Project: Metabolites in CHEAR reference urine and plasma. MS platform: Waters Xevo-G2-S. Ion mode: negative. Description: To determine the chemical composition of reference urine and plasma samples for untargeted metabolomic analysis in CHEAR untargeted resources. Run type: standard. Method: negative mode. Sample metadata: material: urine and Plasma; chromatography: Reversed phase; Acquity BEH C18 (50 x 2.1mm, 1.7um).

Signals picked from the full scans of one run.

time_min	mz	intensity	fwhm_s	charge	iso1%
2.16	757.026	4.1e3	11	-	-
2.16	469.010	3.9e3	7	-	-
2.16	647.030	3.9e3	13	-	-
2.18	455.002	6.4e3	7	-	-
2.18	291.009	6.4e3	21	-	-
2.18	432.998	5.7e3	6	-	-
2.18	484.996	5.5e3	12	-	-
2.18	370.999	5.3e3	26	-	-
2.18	587.012	5.2e3	19	-	-
2.18	364.987	5.2e3	7	-	-
2.18	729.013	4.7e3	13	-	-
2.18	535.017	4.7e3	14	-	-
2.18	509.012	4.5e3	28	-	-
2.18	550.995	4.4e3	8	-	-
2.18	220.983	4.3e3	8	-	-
2.18	267.009	4.0e3	18	-	-
2.18	635.023	3.9e3	9	-	-
2.20	243.899	1.3e4	11	-	-
2.20	218.989	8.8e3	20	-	-
2.20	366.998	8.1e3	12	-	-
2.20	332.999	7.7e3	21	-	-
2.20	350.993	7.2e3	10	-	-
2.20	391.000	7.0e3	7	-	-
2.20	481.014	6.3e3	13	-	-
2.20	260.998	5.1e3	22	-	-
2.20	593.012	4.8e3	6	-	-
2.20	245.895	4.7e3	7	-	-
2.20	370.991	4.4e3	25	-	-
2.20	467.001	4.3e3	5	-	-
2.20	378.981	4.2e3	27	-	-
2.20	431.008	4.2e3	9	-	-
2.20	214.993	4.1e3	16	-	-
2.20	715.024	4.1e3	11	-	-
2.20	341.014	4.1e3	12	-	-
2.20	565.019	3.9e3	8	-	-
2.20	575.013	3.8e3	7	-	-
2.22	241.900	1.0e4	10	-	-
2.22	195.905	6.7e3	10	-	-
2.22	412.992	5.7e3	11	-	-
2.22	398.995	5.7e3	21	-	-
2.22	356.996	5.7e3	7	-	-
2.22	372.993	5.4e3	20	-	-
2.22	579.017	4.6e3	16	-	-
2.22	506.997	4.3e3	18	-	-
2.22	271.001	4.1e3	11	-	-
2.22	479.006	4.0e3	17	-	-
2.22	456.985	4.0e3	10	-	-
2.22	572.998	4.0e3	6	-	-
2.22	643.007	4.0e3	6	-	-
2.22	825.020	3.9e3	18	-	-
2.22	360.983	3.9e3	12	-	-
2.24	417.000	7.2e3	16	-	-
2.24	314.990	6.7e3	8	-	-
2.24	326.995	6.6e3	14	-	-
2.24	437.021	4.8e3	19	-	-
2.24	492.998	4.8e3	24	-	-
2.24	458.992	4.7e3	18	-	-
2.24	280.980	4.5e3	9	-	-
2.24	388.984	4.4e3	34	-	-
2.24	491.002	4.2e3	9	-	-
2.25	246.996	6.6e3	6	-	-
2.25	381.000	6.0e3	9	-	-
2.25	290.989	5.6e3	11	-	-
2.25	435.004	4.6e3	9	-	-
2.25	419.012	4.0e3	11	-	-
2.27	358.995	7.5e3	11	-	-
2.27	278.984	5.5e3	7	-	-
2.27	473.001	4.5e3	11	-	-
2.27	451.007	4.3e3	8	-	-
2.27	462.991	4.3e3	12	-	-
2.27	464.996	4.0e3	21	-	-
2.29	336.994	6.2e3	9	-	-
2.29	262.994	5.6e3	11	-	-
2.29	379.001	5.5e3	9	-	-
2.29	727.032	5.1e3	26	-	-
2.29	290.994	5.0e3	12	-	-
2.29	302.983	4.9e3	16	-	-
2.29	392.993	4.9e3	5	-	-
2.29	439.000	4.8e3	8	-	-
2.29	313.000	4.6e3	16	-	-
2.29	621.014	4.5e3	21	-	-
2.29	549.005	4.5e3	8	-	-
2.30	391.002	6.4e3	13	-	-
2.30	374.986	6.2e3	19	-	-
2.30	288.993	5.2e3	19	-	-
2.30	449.003	4.8e3	15	-	-
2.30	304.986	4.8e3	14	-	-
2.30	403.010	4.7e3	18	-	-
2.30	457.006	4.2e3	5	-	-
2.30	348.994	4.2e3	6	-	-
2.30	540.995	4.1e3	35	-	-
2.30	405.021	4.0e3	11	-	-
2.30	468.993	4.0e3	23	-	-
2.32	291.007	6.8e3	9	-	-
2.32	357.002	6.7e3	16	-	-
2.32	320.997	5.6e3	8	-	-
2.32	240.991	5.6e3	15	-	-
2.32	583.021	5.5e3	9	-	-
2.32	545.019	4.8e3	11	-	-
2.32	522.998	4.6e3	11	-	-
2.32	466.984	4.2e3	18	-	-
2.32	330.990	4.1e3	13	-	-
2.32	753.009	4.0e3	10	-	-
2.34	228.983	1.2e4	18	-	-
2.34	226.997	7.0e3	9	-	-
2.34	339.005	5.3e3	12	-	-
2.34	440.996	4.7e3	8	-	-
2.34	398.988	4.7e3	12	-	-
2.34	300.999	4.7e3	10	-	-
2.36	286.996	5.7e3	9	-	-
2.36	368.998	5.5e3	10	-	-
2.36	450.997	5.0e3	11	-	-
2.36	266.993	5.0e3	7	-	-
2.36	477.018	4.0e3	6	-	-
2.36	380.992	3.9e3	8	-	-
2.37	142.997	8.5e3	10	-	-
2.37	343.007	4.1e3	10	-	-
2.39	284.995	7.2e3	6	-	-
2.39	182.923	6.9e3	8	-	-
2.39	547.010	5.0e3	10	-	-
2.39	452.993	4.7e3	11	-	-
2.39	302.989	4.6e3	10	-	-
2.39	500.999	4.5e3	18	-	-
2.39	499.020	4.2e3	20	-	-
2.39	331.009	4.2e3	8	-	-
2.39	389.011	3.9e3	5	-	-
2.41	175.025	1.3e5	4	-	-
2.41	115.003	1.3e4	4	-	-
2.41	341.007	5.9e3	6	-	-
2.41	473.007	5.6e3	17	-	-
2.41	384.991	4.4e3	5	-	-
2.41	298.983	4.3e3	10	-	-
2.41	220.986	3.9e3	11	-	-
2.41	280.982	3.8e3	10	-	-
2.42	334.986	5.7e3	10	-	-
2.42	462.997	4.7e3	7	-	-
2.44	374.992	6.2e3	14	-	-
2.44	268.985	5.0e3	19	-	-
2.44	305.008	4.8e3	9	-	-
2.44	387.002	4.7e3	14	-	-
2.44	259.006	3.9e3	17	-	-
2.46	324.991	8.8e3	7	-	-
2.46	569.007	4.8e3	8	-	-
2.46	332.989	4.5e3	10	-	-
2.46	373.014	4.2e3	13	-	-
2.46	361.007	4.0e3	13	-	-
2.47	135.030	9.4e4	7	1	5
2.47	482.998	5.5e3	8	-	-
2.47	326.988	5.3e3	16	-	-
2.47	414.990	5.1e3	4	-	-
2.47	317.007	5.1e3	11	-	-
2.47	338.997	4.6e3	7	-	-
2.47	400.987	4.5e3	18	-	-
2.47	282.982	4.4e3	11	-	-
2.47	581.006	4.3e3	17	-	-
2.47	559.023	4.2e3	10	-	-
2.47	292.984	4.1e3	12	-	-
2.47	75.009	4.0e3	5	-	-
2.47	477.001	4.0e3	21	-	-
2.47	463.020	3.9e3	11	-	-
2.47	454.999	3.8e3	5	-	-
2.49	262.992	4.4e3	24	-	-
2.49	376.999	4.2e3	10	-	-
2.49	472.996	3.9e3	6	-	-
2.49	359.008	3.9e3	11	-	-
2.51	254.983	6.9e3	10	-	-
2.51	234.956	4.8e3	4	-	-
2.51	266.999	4.3e3	5	-	-
2.51	420.995	3.9e3	7	-	-
2.51	388.999	3.8e3	9	-	-
2.53	218.993	5.5e3	9	-	-
2.53	274.995	5.5e3	18	-	-
2.53	631.021	3.9e3	12	-	-
2.53	587.015	3.8e3	11	-	-
2.55	191.019	5.2e3	87	-	-
2.55	450.998	4.4e3	12	-	-
2.55	553.020	4.0e3	12	-	-
2.56	433.005	5.6e3	8	-	-
2.56	471.014	4.5e3	11	-	-
2.56	415.004	4.4e3	20	-	-
2.56	346.998	4.3e3	17	-	-
2.56	488.998	3.8e3	12	-	-
2.58	338.991	6.1e3	23	-	-
2.58	285.003	4.7e3	12	-	-
2.58	401.008	4.3e3	27	-	-
2.58	416.997	4.1e3	30	-	-
2.60	324.993	5.5e3	23	-	-
2.60	487.010	4.8e3	9	-	-
2.60	383.000	4.6e3	9	-	-
2.60	423.011	4.4e3	18	-	-
2.60	336.985	3.9e3	15	-	-
2.61	390.999	4.8e3	8	-	-
2.61	316.990	4.8e3	9	-	-
2.61	242.985	4.2e3	4	-	-
2.61	306.981	4.1e3	18	-	-
2.63	254.986	4.8e3	4	-	-
2.63	230.977	4.4e3	14	-	-
2.63	569.020	4.2e3	8	-	-
2.63	368.999	4.1e3	9	-	-
2.65	373.004	6.3e3	7	-	-
2.65	341.008	4.8e3	12	-	-
2.65	306.996	4.8e3	12	-	-
2.65	385.005	4.7e3	11	-	-
2.65	196.893	4.1e3	14	-	-
2.65	390.987	4.0e3	10	-	-
2.65	543.010	3.9e3	23	-	-
2.66	323.002	4.9e3	27	-	-
2.66	439.008	4.5e3	16	-	-
2.66	370.991	4.4e3	22	-	-
2.66	432.994	4.3e3	11	-	-
2.66	262.998	4.1e3	12	-	-
2.66	240.990	4.0e3	6	-	-
2.66	226.994	3.9e3	27	-	-
2.66	368.986	3.8e3	6	-	-
2.68	309.002	6.1e3	6	-	-
2.68	449.015	4.6e3	9	-	-
2.68	504.997	4.6e3	12	-	-
2.68	623.016	4.3e3	15	-	-
2.68	663.024	4.0e3	10	-	-
2.68	435.007	4.0e3	20	-	-
2.70	182.921	1.2e4	26	-	-
2.70	297.002	4.8e3	28	-	-
2.70	371.003	4.3e3	13	-	-
2.70	513.016	4.1e3	11	-	-
2.72	350.996	5.3e3	12	-	-
2.72	405.008	4.8e3	17	-	-
2.73	284.995	3.9e3	5	-	-
2.75	180.924	1.4e4	36	-	-
2.75	304.988	4.9e3	6	-	-
2.75	298.998	4.8e3	5	-	-
2.75	392.996	4.7e3	20	-	-
2.75	246.999	4.6e3	13	-	-
2.77	134.865	1.3e4	39	-	-
2.77	376.998	4.8e3	8	-	-
2.77	340.992	4.6e3	10	-	-
2.77	373.010	4.2e3	11	-	-
2.77	335.010	3.9e3	10	-	-
2.78	132.868	1.0e4	41	-	-
2.78	264.997	5.0e3	6	-	-
2.78	302.988	4.8e3	13	-	-
2.78	358.987	4.7e3	8	-	-
2.78	259.001	4.5e3	22	-	-
2.78	545.015	4.3e3	20	-	-
2.78	519.003	4.2e3	14	-	-
2.80	565.014	4.2e3	9	-	-
2.80	447.001	4.0e3	5	-	-
2.80	109.041	3.8e3	57	-	-
2.82	300.995	5.7e3	13	-	-
2.82	331.004	4.3e3	23	-	-
2.84	250.997	4.3e3	19	-	-
2.86	407.004	4.1e3	24	-	-
2.87	390.994	4.7e3	6	-	-
2.87	136.863	4.4e3	44	-	-
2.87	291.008	3.9e3	6	-	-
2.89	340.997	6.4e3	8	-	-
2.89	367.003	4.4e3	28	-	-
2.91	96.960	1.6e4	60	-	-
2.92	186.857	5.3e3	16	-	-
2.92	264.986	4.1e3	11	-	-
2.96	350.992	4.6e3	23	-	-
2.97	160.842	2.3e4	13	-	-
2.97	164.837	7.2e3	13	-	-
3.01	162.839	2.3e4	13	-	-
3.01	354.995	4.4e3	16	-	-
3.02	197.808	7.3e4	12	-	-
3.02	195.811	5.9e4	12	-	-
3.02	199.805	3.7e4	12	-	-
3.02	201.801	7.6e3	12	-	-
3.04	153.869	4.5e3	14	-	-
3.06	255.822	4.9e3	11	-	-
3.08	257.820	4.7e3	17	-	-
3.08	441.003	3.8e3	16	-	-
3.09	247.002	3.9e3	21	-	-
3.11	264.991	4.9e3	21	-	-
3.16	195.051	1.1e5	7	-	-
3.16	284.999	4.3e3	11	-	-
3.18	296.998	4.0e3	23	-	-
3.18	294.979	4.0e3	8	-	-
3.20	308.993	4.2e3	8	-	-
3.22	134.894	3.9e3	17	-	-
3.27	373.006	4.1e3	11	-	-
3.28	106.041	4.7e3	89	-	-
3.32	254.916	5.5e3	5	-	-
3.35	248.961	4.1e4	9	-	-
3.35	520.910	3.9e4	8	-	-
3.35	316.948	3.5e4	8	-	-
3.35	656.890	2.9e4	7	-	-
3.35	112.986	1.7e4	10	-	-
3.35	928.844	1.1e4	6	-	-
3.35	180.973	1.1e4	8	-	-
3.35	394.889	4.7e3	8	-	-
3.37	452.924	3.5e4	8	1	10
3.37	724.875	2.8e4	5	-	-
3.37	384.935	2.7e4	8	-	-
3.37	792.859	2.2e4	8	1	13
3.37	656.864	1.0e4	7	-	-
3.37	928.808	3.9e3	7	-	-
3.38	588.900	4.0e4	8	-	-
3.38	792.867	2.4e4	8	1	12
3.38	860.842	1.2e4	7	-	-
3.38	1132.800	5.0e3	6	-	-
3.38	1064.830	4.4e3	6	-	-
3.38	526.876	4.3e3	7	-	-
3.40	254.920	7.1e3	16	-	-
3.42	322.907	5.5e3	8	-	-
3.42	390.896	4.3e3	8	-	-
3.59	218.988	3.9e3	41	-	-
3.68	83.025	4.7e3	175	-	-
3.68	322.996	3.9e3	24	-	-
3.77	356.993	4.1e3	12	-	-
3.85	196.892	4.0e3	6	-	-
3.90	264.991	4.5e3	31	-	-
4.04	343.995	7.1e3	18	-	-
4.14	100.933	5.5e3	91	-	-
4.21	128.929	5.4e3	90	-	-
4.30	134.895	7.9e3	81	-	-
4.42	196.890	5.4e3	28	-	-
4.42	117.929	4.5e3	108	-	-
4.44	116.928	3.3e4	129	-	-
4.47	99.926	5.1e3	113	-	-
4.49	343.996	4.6e3	26	-	-
4.78	343.994	4.2e3	10	-	-
4.86	264.994	4.0e3	46	-	-
4.90	191.020	4.1e3	46	-	-
4.91	196.892	5.5e3	6	-	-
5.00	343.995	4.4e3	28	-	-
5.02	196.895	3.9e3	8	-	-
5.69	196.888	6.6e3	49	-	-
5.86	338.999	4.1e3	13	-	-
5.89	343.996	5.0e3	23	-	-
5.91	191.020	4.6e3	42	-	-
6.05	196.892	5.7e3	9	-	-
6.07	196.886	5.2e3	19	-	-
6.17	343.996	5.4e3	16	-	-
6.22	96.960	3.2e4	158	-	-
6.27	346.819	4.7e3	5	-	-
6.29	340.859	3.4e4	4	1	6
6.29	296.870	8.4e3	5	-	-
6.29	192.930	7.5e3	5	-	-
6.29	636.720	6.1e3	3	-	-
6.29	344.842	5.4e3	7	-	-
6.29	154.898	4.8e3	6	-	-
6.29	638.725	4.8e3	4	-	-
6.29	206.972	4.7e3	9	-	-
6.29	102.933	4.5e3	5	-	-
6.32	338.860	2.5e4	9	-	-
6.34	484.793	1.1e4	10	-	-
6.38	334.863	1.2e4	19	1	12
6.38	292.869	6.0e3	22	-	-
6.38	262.857	4.4e3	9	-	-
6.39	336.859	1.0e5	20	1	11
6.39	190.929	6.2e4	27	-	-
6.39	146.939	4.2e4	34	-	-
6.39	554.720	2.8e4	16	-	-
6.39	102.949	1.1e4	33	-	-
6.39	560.683	7.8e3	14	1	13
6.39	308.863	7.0e3	10	-	-
6.39	628.716	4.5e3	11	-	-
6.39	188.933	4.4e3	25	-	-
6.39	484.771	3.8e3	10	-	-
6.41	482.790	2.8e4	19	1	14
6.41	374.884	8.5e3	12	1	16
6.41	556.722	8.2e3	23	1	19
6.43	326.831	1.2e4	19	-	-
6.43	700.653	9.9e3	10	1	19
6.43	552.726	6.0e3	11	-	-
6.46	484.787	7.6e3	24	-	-
6.46	307.856	4.8e3	21	-	-
6.46	328.828	4.4e3	24	-	-
6.46	191.931	3.8e3	10	-	-
6.48	700.641	6.2e3	10	-	-
6.48	337.849	4.1e3	10	-	-
6.53	342.818	1.3e4	21	-	-
6.55	180.900	9.6e3	38	-	-
6.55	340.836	9.4e3	18	-	-
6.57	180.924	3.8e3	22	-	-
6.58	206.978	4.0e3	19	-	-
6.60	228.956	6.0e3	32	-	-
6.67	342.815	1.0e4	9	-	-
6.68	152.896	7.2e3	87	-	-
6.70	340.842	6.5e3	5	-	-
6.75	196.887	1.4e4	20	-	-
6.75	556.725	4.0e3	10	-	-
6.82	180.973	1.1e4	104	-	-
6.82	342.820	9.0e3	5	-	-
6.91	228.953	3.9e3	20	-	-
6.94	482.786	4.4e3	6	-	-
7.04	182.922	3.9e3	48	-	-
7.06	320.886	1.3e4	10	-	-
7.08	174.956	2.1e4	11	-	-
7.08	180.923	6.1e3	73	-	-
7.08	304.913	5.9e3	6	-	-
7.08	326.852	4.0e3	9	-	-
7.11	206.973	6.0e3	47	-	-
7.13	180.906	5.5e3	10	-	-
7.18	196.887	1.0e4	55	-	-
7.77	178.977	4.2e3	78	-	-
7.79	96.960	2.9e4	76	-	-
7.84	206.970	5.0e3	6	-	-
7.94	206.973	6.7e3	46	-	-
